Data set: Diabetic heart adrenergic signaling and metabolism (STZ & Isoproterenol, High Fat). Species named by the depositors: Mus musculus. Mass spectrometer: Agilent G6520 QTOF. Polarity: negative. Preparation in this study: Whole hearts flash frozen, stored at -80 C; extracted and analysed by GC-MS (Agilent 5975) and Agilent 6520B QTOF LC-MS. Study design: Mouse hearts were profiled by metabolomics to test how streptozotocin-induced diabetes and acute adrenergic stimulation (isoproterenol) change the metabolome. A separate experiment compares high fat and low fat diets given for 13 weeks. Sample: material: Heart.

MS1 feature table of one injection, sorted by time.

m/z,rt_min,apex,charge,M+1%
162.841,0.15,6.5e2,-,-
871.639,0.20,5.8e2,-,-
235.000,0.23,5.7e2,-,-
635.214,0.25,8.5e2,-,-
138.942,0.25,6.4e2,-,-
152.940,0.27,6.6e2,-,-
138.940,0.32,7.1e2,-,-
98.953,0.33,6.2e2,-,-
120.039,0.35,7.7e2,-,-
674.485,0.38,8.2e2,-,-
430.972,0.38,5.9e2,-,-
193.054,0.40,6.7e2,-,-
318.881,0.43,6.8e2,-,-
442.136,0.48,1.0e3,-,-
280.984,0.48,9.2e2,-,-
256.236,0.48,7.4e2,-,-
330.974,0.48,7.0e2,-,-
330.919,0.50,6.3e2,-,-
265.029,0.52,6.6e2,-,-
603.958,0.52,6.2e2,-,-
280.903,0.52,5.6e2,-,-
325.031,0.53,1.1e3,-,-
199.806,0.55,6.7e2,-,-
120.039,0.57,1.1e3,-,-
345.088,0.58,7.5e2,-,-
280.987,0.58,5.7e2,-,-
249.035,0.62,6.0e2,-,-
422.234,0.63,9.7e2,-,-
195.811,0.65,8.4e2,-,-
281.250,0.65,8.4e2,-,-
824.980,0.65,5.7e2,-,-
316.879,0.67,8.0e2,-,-
233.924,0.67,6.4e2,-,-
210.933,0.68,8.5e2,-,-
259.924,0.70,6.7e2,-,-
325.027,0.72,1.0e3,-,-
196.904,0.73,8.2e2,-,-
330.980,0.73,6.7e2,-,-
330.918,0.73,6.3e2,-,-
699.495,0.75,6.8e2,-,-
